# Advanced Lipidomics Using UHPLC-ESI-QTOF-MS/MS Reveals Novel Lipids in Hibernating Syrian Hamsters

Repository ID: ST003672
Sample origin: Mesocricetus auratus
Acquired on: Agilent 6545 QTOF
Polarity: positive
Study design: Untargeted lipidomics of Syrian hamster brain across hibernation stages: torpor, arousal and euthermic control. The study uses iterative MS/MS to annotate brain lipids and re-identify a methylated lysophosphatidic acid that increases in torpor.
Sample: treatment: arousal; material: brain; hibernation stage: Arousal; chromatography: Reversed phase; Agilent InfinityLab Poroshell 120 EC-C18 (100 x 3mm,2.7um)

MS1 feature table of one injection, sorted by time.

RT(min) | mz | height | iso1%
0.30 | 114.110 | 6.5e2 | -
0.44 | 337.199 | 5.8e2 | -
0.52 | 295.210 | 5.5e2 | -
0.57 | 101.097 | 5.7e2 | -
0.69 | 443.305 | 1.9e3 | -
0.69 | 395.305 | 1.5e3 | -
0.69 | 429.289 | 1.3e3 | -
0.69 | 409.321 | 1.2e3 | -
0.69 | 423.336 | 1.1e3 | -
0.69 | 457.320 | 9.3e2 | -
0.70 | 287.086 | 2.4e3 | -
0.70 | 343.054 | 2.2e3 | -
0.70 | 430.389 | 7.7e2 | -
0.72 | 158.045 | 4.4e3 | -
0.72 | 101.071 | 3.9e3 | -
0.72 | 324.059 | 2.4e3 | -
0.72 | 139.051 | 2.1e3 | -
0.72 | 156.075 | 1.7e3 | -
0.72 | 337.146 | 1.5e3 | -
0.72 | 243.026 | 1.5e3 | -
0.72 | 116.107 | 1.2e3 | -
0.72 | 110.071 | 1.1e3 | -
0.72 | 116.034 | 1.1e3 | -
0.74 | 784.490 | 4.7e3 | -
0.74 | 198.088 | 4.4e3 | -
0.74 | 192.123 | 3.9e3 | -
0.74 | 103.039 | 2.9e3 | -
0.74 | 828.516 | 2.5e3 | -
0.74 | 241.155 | 2.3e3 | -
0.74 | 204.123 | 2.0e3 | -
0.74 | 112.051 | 1.6e3 | -
0.74 | 334.222 | 7.3e2 | -
0.75 | 169.059 | 4.2e3 | -
0.75 | 761.393 | 4.1e3 | -
0.75 | 246.183 | 2.7e3 | -
0.75 | 140.068 | 2.5e3 | -
0.75 | 178.009 | 2.4e3 | -
0.75 | 349.183 | 2.4e3 | -
0.75 | 128.018 | 2.1e3 | -
0.75 | 415.255 | 1.8e3 | -
